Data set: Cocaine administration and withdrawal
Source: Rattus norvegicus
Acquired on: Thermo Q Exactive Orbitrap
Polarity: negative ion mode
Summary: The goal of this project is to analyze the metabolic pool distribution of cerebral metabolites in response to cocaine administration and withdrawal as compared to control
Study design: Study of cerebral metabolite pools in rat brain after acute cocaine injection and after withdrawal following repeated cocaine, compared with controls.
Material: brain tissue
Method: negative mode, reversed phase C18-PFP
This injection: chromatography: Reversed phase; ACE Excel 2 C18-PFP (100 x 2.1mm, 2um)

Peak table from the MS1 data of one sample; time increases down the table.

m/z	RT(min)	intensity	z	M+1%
528.8	5.96	5.8e3	-	-
824.4	5.96	5.7e3	-	-
701.7	5.96	1.2e4	-	-
516.0	5.96	9.3e3	-	-
952.5	5.96	9.2e3	-	-
935.1	5.96	7.3e3	-	-
465.5	5.96	6.5e3	-	-
841.9	5.96	6.1e3	1	75
769.8	5.96	5.8e3	-	-
651.6	5.96	5.7e3	-	-
863.6	5.97	2.6e4	-	-
987.1	5.97	2.5e4	1	56
713.6	5.97	1.2e4	-	-
910.1	5.97	9.9e3	-	-
606.5	5.97	9.7e3	-	-
722.2	5.97	9.4e3	-	-
923.0	5.97	6.6e3	-	-
847.6	5.98	1.9e4	-	-
732.7	5.98	1.9e4	-	-
912.5	5.98	1.9e4	-	-
733.7	5.98	1.7e4	-	-
850.6	5.98	1.7e4	-	-
928.3	5.98	1.6e4	-	-
607.7	5.98	1.3e4	-	-
985.4	5.98	1.3e4	-	-
630.5	5.98	1.1e4	-	-
993.8	5.98	1.1e4	-	-
257.3	5.98	9.4e3	-	-
984.1	5.98	9.1e3	-	-
939.4	5.98	8.9e3	-	-
707.4	5.98	7.4e3	-	-
585.5	5.98	6.7e3	-	-
247.1	5.98	6.6e3	-	-
245.3	5.98	5.7e3	-	-
405.3	5.98	1.9e4	-	-
884.1	5.98	1.5e4	-	-
837.6	5.98	1.3e4	-	-
710.3	5.98	1.1e4	-	-
996.1	5.98	1.1e4	-	-
705.1	5.98	1.1e4	-	-
694.7	5.98	9.8e3	-	-
727.6	5.98	9.4e3	-	-
766.7	5.98	8.5e3	-	-
335.2	5.98	7.7e3	-	-
441.3	5.98	7.3e3	-	-
299.3	5.99	4.1e4	1	24
419.7	5.99	3.8e4	-	-
946.2	5.99	2.1e4	-	-
407.3	5.99	1.7e4	-	-
703.4	5.99	1.4e4	-	-
953.5	5.99	1.3e4	-	-
914.3	5.99	1.3e4	-	-
916.4	5.99	1.3e4	-	-
406.4	5.99	1.3e4	-	-
473.4	5.99	1.3e4	-	-
375.4	5.99	1.2e4	-	-
754.6	5.99	1.2e4	-	-
881.3	5.99	1.2e4	-	-
826.5	5.99	1.1e4	1	61
988.3	5.99	1.1e4	-	-
662.7	5.99	1.0e4	-	-
970.4	5.99	1.0e4	-	-
336.4	5.99	9.7e3	-	-
219.3	5.99	8.7e3	-	-
273.2	5.99	8.6e3	-	-
943.9	5.99	8.4e3	-	-
455.3	5.99	7.9e3	-	-
892.8	5.99	7.5e3	-	-
941.2	5.99	6.2e3	-	-
355.4	6.00	4.0e4	-	-
829.5	6.00	2.6e4	-	-
356.6	6.00	1.9e4	-	-
959.4	6.00	1.9e4	-	-
990.0	6.00	1.8e4	1	56
932.5	6.00	1.5e4	-	-
690.8	6.00	1.3e4	-	-
929.3	6.00	1.1e4	-	-
621.3	6.00	1.1e4	-	-
451.6	6.00	9.8e3	-	-
698.4	6.00	9.4e3	-	-
151.1	6.00	7.7e3	-	-
313.3	6.00	6.5e3	-	-
748.7	6.00	6.3e3	-	-
894.6	6.00	6.0e3	-	-
903.5	6.00	3.2e4	-	-
631.3	6.00	2.3e4	-	-
518.5	6.00	1.9e4	-	-
634.7	6.00	1.7e4	-	-
852.5	6.00	1.5e4	-	-
911.4	6.00	1.3e4	-	-
936.1	6.00	9.3e3	-	-
724.9	6.00	8.4e3	-	-
768.3	6.00	8.2e3	-	-
545.8	6.00	7.3e3	-	-
744.6	6.00	7.3e3	-	-
594.6	6.00	5.8e3	-	-
666.8	6.01	2.9e4	-	-
686.2	6.01	1.5e4	-	-
817.6	6.01	1.1e4	-	-
159.0	6.01	1.1e4	-	-
982.8	6.01	9.8e3	-	-
679.8	6.01	9.7e3	-	-
399.9	6.01	9.4e3	-	-
425.2	6.01	7.8e3	-	-
766.0	6.01	6.8e3	-	-
705.7	6.01	6.6e3	-	-
127.1	6.01	6.4e3	-	-
998.2	6.01	5.8e3	-	-
215.2	6.01	5.7e3	-	-
452.4	6.02	1.7e4	1	45
604.8	6.02	1.4e4	-	-
418.4	6.02	1.3e4	-	-
756.6	6.02	1.0e4	-	-
772.2	6.02	8.3e3	-	-
665.7	6.03	3.9e4	-	-
426.6	6.03	3.3e4	-	-
435.3	6.03	3.2e4	1	33
647.7	6.03	3.2e4	-	-
566.4	6.03	2.9e4	1	56
603.4	6.03	2.7e4	-	-
687.8	6.03	2.6e4	1	41
742.7	6.03	2.1e4	1	56
604.1	6.03	2.0e4	-	-
930.5	6.03	1.4e4	-	-
363.4	6.03	1.3e4	-	-
699.4	6.03	1.3e4	-	-
954.1	6.03	1.2e4	-	-
818.4	6.03	1.2e4	-	-
839.7	6.03	1.0e4	-	-
802.6	6.03	9.8e3	-	-
754.1	6.03	9.3e3	-	-
957.4	6.03	9.3e3	-	-
609.8	6.03	7.7e3	-	-
739.7	6.03	7.6e3	-	-
691.3	6.03	7.3e3	-	-
663.8	6.03	7.2e3	-	-
261.3	6.03	6.6e3	-	-
813.7	6.03	6.5e3	-	-
522.3	6.03	5.9e3	-	-
91.0	6.03	3.3e4	-	-
670.9	6.03	3.1e4	-	-
394.7	6.03	2.9e4	-	-
371.1	6.03	2.6e4	-	-
310.4	6.03	2.0e4	-	-
664.8	6.03	1.8e4	-	-
382.8	6.03	1.8e4	-	-
707.6	6.03	1.5e4	-	-
988.6	6.03	1.3e4	-	-
694.4	6.03	1.3e4	-	-
971.3	6.03	1.3e4	-	-
910.7	6.03	1.1e4	-	-
892.2	6.03	1.0e4	-	-
138.1	6.03	7.5e3	-	-
814.7	6.03	7.0e3	-	-
554.5	6.03	6.4e3	-	-
306.4	6.03	6.0e3	-	-
555.5	6.03	5.7e3	-	-
696.7	6.03	5.6e3	-	-
829.1	6.04	2.0e4	-	-
918.1	6.04	1.7e4	1	62
762.7	6.04	1.5e4	1	69
726.5	6.04	1.5e4	-	-
990.5	6.04	1.2e4	-	-
782.8	6.04	1.2e4	1	77
293.2	6.04	1.1e4	-	-
869.4	6.04	9.4e3	-	-
374.4	6.04	9.0e3	-	-
498.5	6.04	8.8e3	1	48
871.1	6.04	8.6e3	-	-
734.7	6.04	6.3e3	-	-
223.1	6.04	5.9e3	-	-
683.3	6.05	1.7e4	-	-
607.8	6.05	1.3e4	-	-
871.6	6.05	1.2e4	-	-
994.9	6.05	1.2e4	-	-
910.2	6.05	1.2e4	-	-
437.1	6.05	1.1e4	-	-
364.4	6.05	1.1e4	-	-
973.3	6.05	1.1e4	1	93
893.5	6.05	8.1e3	-	-
357.0	6.05	7.2e3	-	-
617.7	6.05	6.6e3	-	-
807.6	6.06	2.9e4	1	52
782.1	6.06	2.8e4	-	-
835.1	6.06	2.5e4	1	66
645.0	6.06	2.4e4	-	-
979.0	6.06	2.1e4	-	-
631.9	6.06	1.6e4	-	-
920.4	6.06	1.1e4	-	-
508.5	6.06	1.1e4	-	-
982.4	6.06	1.0e4	-	-
847.7	6.06	9.7e3	-	-
606.2	6.06	9.4e3	-	-
158.1	6.06	7.4e3	-	-
123.0	6.06	6.7e3	-	-
711.5	6.06	6.6e3	-	-
887.5	6.06	3.7e4	-	-
980.6	6.06	3.0e4	-	-
507.5	6.06	1.8e4	-	-
683.8	6.06	1.5e4	-	-
